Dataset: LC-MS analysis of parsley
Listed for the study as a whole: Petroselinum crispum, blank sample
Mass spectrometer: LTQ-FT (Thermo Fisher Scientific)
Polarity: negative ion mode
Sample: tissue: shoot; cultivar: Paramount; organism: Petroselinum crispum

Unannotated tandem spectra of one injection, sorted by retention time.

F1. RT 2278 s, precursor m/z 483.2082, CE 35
strong (>30%): 464.2766 437.2332 465.3203 351.2443
medium (5-30%): 423.2883 302.2718 307.2871
weak (<5%): 319.2065 301.3580 365.3690

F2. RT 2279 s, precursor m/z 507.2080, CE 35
strong (>30%): 461.2232

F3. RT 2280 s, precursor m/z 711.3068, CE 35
strong (>30%): 667.1684
medium (5-30%): 373.2086 693.2586 313.2705
weak (<5%): 549.3019 651.4017 621.2802 298.3325 665.4728 623.1919

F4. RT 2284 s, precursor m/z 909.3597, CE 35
strong (>30%): 699.4454 447.3332 567.2189 733.6235 796.6223 819.2665 283.1995 729.3821 891.5584 875.2636

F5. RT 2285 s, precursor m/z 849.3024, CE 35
strong (>30%): 805.2878 717.1689 676.1940 715.2169 831.3141 829.2791 789.1896
medium (5-30%): 761.4555 577.0972 686.3428

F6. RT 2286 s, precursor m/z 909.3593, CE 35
strong (>30%): 699.4606 609.3010 849.3060 525.0124 553.1555 777.3571
medium (5-30%): 579.4111 521.1273 775.4123 523.7172

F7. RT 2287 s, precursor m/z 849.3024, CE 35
strong (>30%): 831.0807 805.1088 828.9893 533.3662 829.6476 595.2816 713.4750
medium (5-30%): 685.5300 516.3178 654.4887

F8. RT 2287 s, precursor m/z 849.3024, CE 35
strong (>30%): 718.2899 806.4503 381.0931 619.2739 830.2103 501.0634 459.8140
medium (5-30%): 508.3683 670.3126 447.9884

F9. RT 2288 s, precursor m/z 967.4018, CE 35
strong (>30%): 949.2875 433.4496 565.2675 762.2227

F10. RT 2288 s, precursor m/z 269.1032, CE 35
strong (>30%): 160.9503
medium (5-30%): 100.9861 225.1135 158.9945
weak (<5%): 142.9147 201.1707 113.1044

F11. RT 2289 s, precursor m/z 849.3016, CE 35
strong (>30%): 835.9338 830.3752 806.2184 466.3166 790.6005 710.1019
medium (5-30%): 614.4958 718.3929 634.4333 832.4857

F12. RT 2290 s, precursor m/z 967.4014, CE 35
strong (>30%): 805.3455 948.9586 683.2491 949.8286 447.0632 726.3287 637.1509 665.4942 790.9974 578.0664

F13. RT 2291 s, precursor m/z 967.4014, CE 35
strong (>30%): 950.2578 835.9999 667.2386 577.5270 363.2979 568.3376

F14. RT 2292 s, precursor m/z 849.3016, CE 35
strong (>30%): 720.2782 719.2621 797.1929 714.1528 669.1562
medium (5-30%): 807.3974 836.0823 689.0964 674.6081 510.3394

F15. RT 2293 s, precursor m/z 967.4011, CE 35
strong (>30%): 792.2827 806.3369 888.2476 765.1838 584.0922
medium (5-30%): 844.9153 642.4717 594.0725 950.4382 630.5396

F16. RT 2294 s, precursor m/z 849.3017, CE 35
strong (>30%): 719.0643 719.9569 831.1726 673.2335 543.1278 720.5786 431.1697 820.9910 450.2394 671.0120

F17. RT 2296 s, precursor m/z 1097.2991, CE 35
strong (>30%): 1016.9187 1079.3307 1018.1638

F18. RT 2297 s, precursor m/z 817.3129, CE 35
strong (>30%): 773.1148 355.1088 461.3112
medium (5-30%): 686.3386 697.2903 655.0766 293.2513 621.4105 401.2359 665.2707

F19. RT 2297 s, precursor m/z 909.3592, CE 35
strong (>30%): 749.0677 449.0093
medium (5-30%): 731.3518 586.9720 893.0518 605.8449

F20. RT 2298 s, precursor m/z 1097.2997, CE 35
strong (>30%): 337.1759 884.5984

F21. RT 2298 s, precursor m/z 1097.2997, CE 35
strong (>30%): 1080.1328 965.5374 659.2669 779.5928 931.0549 741.9249 630.4899
medium (5-30%): 861.0621

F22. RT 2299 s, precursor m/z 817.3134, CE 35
strong (>30%): 772.9618 355.1083 461.0671
medium (5-30%): 371.0078 650.1536 686.2806 401.1413 641.2529 640.6421 482.3330

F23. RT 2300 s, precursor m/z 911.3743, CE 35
strong (>30%): 729.6000 735.3506 431.1082 540.5713 779.5273 271.0922 699.4468 820.0288 893.1183
medium (5-30%): 447.2615

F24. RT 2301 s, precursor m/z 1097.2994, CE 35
strong (>30%): 960.3167 1022.9972 1031.9358 1036.5148 855.3202
medium (5-30%): 980.2444

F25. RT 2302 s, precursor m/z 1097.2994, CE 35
strong (>30%): 585.5087 1081.5094 1054.3450 651.1173 473.0781

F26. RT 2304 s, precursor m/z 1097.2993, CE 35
strong (>30%): 1067.4404 1069.8375 967.9099 1001.3027 563.1923 851.1582
medium (5-30%): 937.1295 1081.5258 1054.5834

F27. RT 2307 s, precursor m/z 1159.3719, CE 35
strong (>30%): 953.0786 570.7488 1097.6448 953.7894
medium (5-30%): 880.8412

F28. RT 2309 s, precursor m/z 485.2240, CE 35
strong (>30%): 439.2742

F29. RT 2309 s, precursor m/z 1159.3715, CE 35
strong (>30%): 1115.1432 876.1804 1069.4076 625.5642
medium (5-30%): 983.1550 1089.5618

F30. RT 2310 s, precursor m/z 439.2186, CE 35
strong (>30%): 307.1661
medium (5-30%): 161.0335

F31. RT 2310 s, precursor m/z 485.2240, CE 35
strong (>30%): 439.2791

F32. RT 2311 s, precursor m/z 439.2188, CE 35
strong (>30%): 307.1801
medium (5-30%): 161.0363

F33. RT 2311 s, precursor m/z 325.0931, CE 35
strong (>30%): 160.9870 118.9738
medium (5-30%): 162.9426 101.0184 112.9709 159.0271 142.9973
weak (<5%): 98.9558 125.0276 96.9505

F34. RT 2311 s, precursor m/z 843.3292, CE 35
strong (>30%): 325.1719 517.2899
medium (5-30%): 825.0865 516.4514 667.2971
weak (<5%): 549.3767 379.1122 798.8466 807.6535 681.4720

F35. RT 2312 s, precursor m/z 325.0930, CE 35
strong (>30%): 161.0038 119.0750
medium (5-30%): 163.0060 100.9347 113.0326 158.9714
weak (<5%): 142.9777 99.0210 96.9107 124.9349

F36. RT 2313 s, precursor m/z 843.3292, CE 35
strong (>30%): 325.1980
medium (5-30%): 517.2297 667.3127 516.2027 680.9678 825.4645
weak (<5%): 785.1642 681.6474 824.6995 379.0583

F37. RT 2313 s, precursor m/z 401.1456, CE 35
strong (>30%): 269.1297
medium (5-30%): 161.0512 293.0999 233.0824

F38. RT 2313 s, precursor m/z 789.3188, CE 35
strong (>30%): 627.2894 771.2422 463.2398 609.2156 625.3528
medium (5-30%): 325.1884 755.6099 445.4957 660.5538 687.5471

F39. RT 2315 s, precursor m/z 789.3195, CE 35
strong (>30%): 771.2213 463.3930 627.1514 609.4194 625.3477
medium (5-30%): 325.1482 753.5126 745.0566 429.4276 447.1130

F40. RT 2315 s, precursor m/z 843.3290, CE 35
strong (>30%): 826.2452 517.2221 550.3530 380.1671 614.3746 518.1826 325.1578 821.9687 822.5933 682.0058

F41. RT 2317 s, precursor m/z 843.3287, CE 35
strong (>30%): 325.1794 682.3699 516.2983 668.4145 800.2785 822.3657 326.0934 337.2891 488.0067 550.3354

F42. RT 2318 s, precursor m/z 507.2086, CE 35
strong (>30%): 461.2176
medium (5-30%): 447.2168 489.3490
weak (<5%): 174.9199

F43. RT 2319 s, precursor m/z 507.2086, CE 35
strong (>30%): 461.2094
medium (5-30%): 489.4101 447.2623
weak (<5%): 175.1121 471.2107 389.3304

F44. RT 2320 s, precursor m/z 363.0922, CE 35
strong (>30%): 281.0998
medium (5-30%): 237.1028 345.1593 319.2859
weak (<5%): 282.1161 219.0688

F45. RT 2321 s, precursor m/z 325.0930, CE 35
strong (>30%): 160.8901 161.9686 118.9995 119.9897
medium (5-30%): 100.9567 112.9401 164.0753 158.8616 163.1465 102.0257

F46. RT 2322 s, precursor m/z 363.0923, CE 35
strong (>30%): 281.1476
medium (5-30%): 237.1072 345.1700 319.1180 282.1848
weak (<5%): 219.0359

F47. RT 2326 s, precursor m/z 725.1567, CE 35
strong (>30%): 519.1351 520.2496 681.1722 682.2208
medium (5-30%): 562.2410 561.1666
weak (<5%): 586.1093 585.1747 603.9164 602.9412

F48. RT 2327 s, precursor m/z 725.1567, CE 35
strong (>30%): 521.2710 683.1385 520.1545 519.1603
medium (5-30%): 563.2570
weak (<5%): 587.1462 605.0431 681.2394 562.1704

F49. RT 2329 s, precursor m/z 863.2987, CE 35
strong (>30%): 819.2661 845.3453 687.2928 485.2952 484.4989
medium (5-30%): 728.8538 833.2291 831.3032 423.1501 783.3876

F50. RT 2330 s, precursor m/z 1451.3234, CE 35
strong (>30%): 724.6677 519.2030 681.3473
medium (5-30%): 1415.6764 712.4261 477.4662 1109.1124

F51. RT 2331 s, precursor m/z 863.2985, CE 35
strong (>30%): 801.3047 687.3850 819.4297 669.0616 699.0954 539.4474 818.6699 545.4446 844.9592 773.4302

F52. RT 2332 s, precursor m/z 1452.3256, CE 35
strong (>30%): 724.9667 519.2451 1420.6553 602.9644
medium (5-30%): 1344.0615 842.2269 1406.3658 680.8062

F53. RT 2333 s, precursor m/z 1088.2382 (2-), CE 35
strong (>30%): 361.2709 309.7729
medium (5-30%): 362.2923

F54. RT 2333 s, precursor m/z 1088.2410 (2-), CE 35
strong (>30%): 1069.3455 1070.3604
medium (5-30%): 1052.1670 1027.3906 1044.2269 361.0708 362.4088

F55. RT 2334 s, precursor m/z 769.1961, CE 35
strong (>30%): 593.1903 269.1498
medium (5-30%): 283.1845 267.9554 575.2443 311.0314
weak (<5%): 485.2198 341.0923 323.1880 701.0039

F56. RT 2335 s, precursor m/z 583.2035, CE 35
strong (>30%): 380.0529
medium (5-30%): 423.1850 566.2594 381.0471
weak (<5%): 540.8759 336.9803 376.1062 353.3442 519.3435 523.3939

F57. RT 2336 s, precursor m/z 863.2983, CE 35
strong (>30%): 820.4407 846.2297 538.3402 784.0245 750.5156 781.6014 802.2205 402.2396 486.1813 702.2351

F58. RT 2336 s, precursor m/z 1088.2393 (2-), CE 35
strong (>30%): 965.2910 361.0275 764.3650 1001.3751 762.1236
medium (5-30%): 1069.8798 779.7227 1044.3129 945.8141 860.1887

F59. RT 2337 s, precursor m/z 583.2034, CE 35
strong (>30%): 375.1020 536.8182
medium (5-30%): 536.1075 195.0351
weak (<5%): 327.1458 564.6495 565.3983 178.9588 459.0813 331.1714

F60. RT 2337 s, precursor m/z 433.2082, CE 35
strong (>30%): 271.1006
medium (5-30%): 415.2459 161.0394 283.3456 389.1982
weak (<5%): 397.1268 431.1585 258.1957 255.1086 179.1096

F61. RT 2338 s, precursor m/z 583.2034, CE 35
strong (>30%): 380.0330
medium (5-30%): 537.6841 376.1650 566.3218 375.4150 540.2206 381.3544 284.0307 567.0722 548.1013

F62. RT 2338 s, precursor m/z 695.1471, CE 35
strong (>30%): 510.4601 651.4651 677.5231 518.3060 676.4615 592.8791 679.8741 663.3474 565.6055 656.3895

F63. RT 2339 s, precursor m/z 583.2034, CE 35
strong (>30%): 374.9933 536.8675
medium (5-30%): 536.1682 195.0983 327.1407
weak (<5%): 179.1102 459.0952

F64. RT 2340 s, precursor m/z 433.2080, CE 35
strong (>30%): 271.0671 415.3165
medium (5-30%): 388.8095 285.3178 315.2197 253.0847
weak (<5%): 314.2905 144.9817 234.9985 153.0072

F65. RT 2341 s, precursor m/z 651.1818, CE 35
strong (>30%): 489.1570 447.1767
medium (5-30%): 531.1059 284.9429
weak (<5%): 591.2310 446.2179

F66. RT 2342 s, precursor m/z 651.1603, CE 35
strong (>30%): 489.1203 447.1617
medium (5-30%): 531.1183 446.4757 285.1721
weak (<5%): 591.2020

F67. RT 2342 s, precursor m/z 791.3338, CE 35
strong (>30%): 593.0951 747.1233 773.2831
medium (5-30%): 629.2723 465.3068 611.3778 429.1989 399.9315 325.2429 563.0115

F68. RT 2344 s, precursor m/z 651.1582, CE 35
strong (>30%): 489.1527 447.1412
medium (5-30%): 531.1198 285.0969 591.2424

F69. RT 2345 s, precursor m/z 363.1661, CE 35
strong (>30%): 345.1469 183.0802 201.0764
medium (5-30%): 317.1799 281.2652 199.0774
weak (<5%): 112.9900 109.0462 143.0441 119.0354

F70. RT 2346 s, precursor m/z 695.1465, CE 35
strong (>30%): 663.3373 664.3220 677.0242 575.2480 652.1721
medium (5-30%): 519.1051 678.7621 634.4098 533.1852 650.7668

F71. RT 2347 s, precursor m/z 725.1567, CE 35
strong (>30%): 519.1840
medium (5-30%): 681.3068 561.1804
weak (<5%): 477.2157 680.5829 602.9795

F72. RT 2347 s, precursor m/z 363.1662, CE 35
strong (>30%): 183.0919 345.2692 201.1722
medium (5-30%): 317.2526
weak (<5%): 281.2324 199.1327 113.0335 109.0736 118.9148 243.2776

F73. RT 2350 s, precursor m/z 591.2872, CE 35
strong (>30%): 541.3217 573.1624 459.3494 429.2298 545.2892 547.1683 531.6365 415.4609 451.2369
medium (5-30%): 466.2684

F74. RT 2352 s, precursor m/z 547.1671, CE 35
strong (>30%): 503.1889 429.1962 529.2252
medium (5-30%): 447.2031 489.1575

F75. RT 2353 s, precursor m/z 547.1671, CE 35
strong (>30%): 503.1669 429.1682 529.1443
medium (5-30%): 447.2949 489.2659

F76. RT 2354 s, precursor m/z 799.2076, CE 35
strong (>30%): 299.0872 300.0609 624.1876 625.2170
medium (5-30%): 623.2234 301.1654 284.0506 313.2611 314.2407 285.0690

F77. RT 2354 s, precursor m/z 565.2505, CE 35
strong (>30%): 519.2471
medium (5-30%): 547.2929
weak (<5%): 403.2625 521.3337 389.2250 546.3969

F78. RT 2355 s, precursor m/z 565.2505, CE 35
strong (>30%): 519.2750
medium (5-30%): 547.2855
weak (<5%): 389.2889 403.1995 521.1486 477.2083

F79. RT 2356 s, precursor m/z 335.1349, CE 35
strong (>30%): 173.1657 275.0917 293.1408
medium (5-30%): 130.9395 245.2940 317.0725 215.1390 314.9442
weak (<5%): 155.1476 305.3290

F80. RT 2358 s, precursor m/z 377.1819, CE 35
strong (>30%): 215.0433 359.2507
medium (5-30%): 333.1648 317.2855 173.1123 315.0736 362.1446 257.2541 303.1398 217.2735

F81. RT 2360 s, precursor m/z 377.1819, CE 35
strong (>30%): 359.2560 215.1023 331.2444 317.2548 333.2040 349.2859 341.0683
medium (5-30%): 258.1527 241.3040 212.9747

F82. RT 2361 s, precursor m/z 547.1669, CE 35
strong (>30%): 503.2825 429.2207 529.2349
medium (5-30%): 447.2506 504.2540 530.1683 430.2160 489.3151
weak (<5%): 448.2828

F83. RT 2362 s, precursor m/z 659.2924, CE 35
strong (>30%): 615.2426 641.1332 613.1061 497.1228
medium (5-30%): 417.2072 597.2700 479.3211 461.3459 585.1902 571.1730

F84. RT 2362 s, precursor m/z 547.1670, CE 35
strong (>30%): 503.2230 429.2063 529.2338
medium (5-30%): 447.2418 504.1935 530.1569 430.3130 489.2153
weak (<5%): 448.2487

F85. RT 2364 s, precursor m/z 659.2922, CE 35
strong (>30%): 641.2872 615.3506 613.1019 497.2674
medium (5-30%): 585.2687 597.2552 417.0862 319.1883 623.2857 549.3465

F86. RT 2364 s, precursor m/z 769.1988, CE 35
strong (>30%): 299.1766 623.1917
medium (5-30%): 284.1230 283.0879 255.1181 240.0314 341.1429 313.2068 298.1710 239.0808

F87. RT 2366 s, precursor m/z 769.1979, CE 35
strong (>30%): 299.0935 623.1515
medium (5-30%): 284.1027 283.0497 240.0135 239.0003 255.0568 469.2668 341.0636 313.1752

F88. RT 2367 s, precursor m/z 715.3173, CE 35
strong (>30%): 671.1463 553.3398 697.3157 627.0947 696.4559 517.7388
medium (5-30%): 327.2816 654.4813 519.0934 545.9986

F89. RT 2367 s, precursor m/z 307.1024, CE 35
strong (>30%): 263.1293 96.8681 288.0938 289.0220
medium (5-30%): 206.9903 204.9685 262.0589 264.0972 291.0557 261.0899

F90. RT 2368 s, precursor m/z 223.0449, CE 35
strong (>30%): 122.8942

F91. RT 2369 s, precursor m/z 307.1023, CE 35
strong (>30%): 263.1775 288.1787 96.9697
medium (5-30%): 177.0668 289.1697 205.1637 261.0151 272.1884 291.2617 228.2206

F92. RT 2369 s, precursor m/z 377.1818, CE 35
strong (>30%): 360.2044 334.2377 332.2263 359.3308 318.1802 168.1573 336.3892 291.1731 252.1803
medium (5-30%): 190.0795

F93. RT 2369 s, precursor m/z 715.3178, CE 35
strong (>30%): 553.4658 671.3106 670.4941 696.4778 697.4741 539.2561
medium (5-30%): 595.3290 432.9111 669.1552 550.4241

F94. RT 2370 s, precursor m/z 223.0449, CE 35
strong (>30%): 122.9185

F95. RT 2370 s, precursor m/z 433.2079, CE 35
strong (>30%): 387.1200
medium (5-30%): 388.8964 271.1237 415.2759 225.1355 253.2502 313.1508 179.0119
weak (<5%): 277.2148 401.2608

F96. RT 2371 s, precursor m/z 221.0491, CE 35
strong (>30%): 120.9235

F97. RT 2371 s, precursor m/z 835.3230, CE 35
strong (>30%): 791.3309 611.4594 659.5161 712.5004 748.6122 327.1168 816.3617 341.3073 635.5094 507.5140

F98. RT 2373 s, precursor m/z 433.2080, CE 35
strong (>30%): 387.2030 415.1384 389.3135 313.1240
medium (5-30%): 226.1558 357.3974 235.1751 254.9769 229.0309 377.3174

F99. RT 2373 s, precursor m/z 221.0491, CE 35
strong (>30%): 120.8935

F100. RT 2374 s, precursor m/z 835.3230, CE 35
strong (>30%): 659.1891 817.1439 572.3857 305.8834 791.5399 773.3671 747.1815
medium (5-30%): 272.2060 748.3050 649.5599
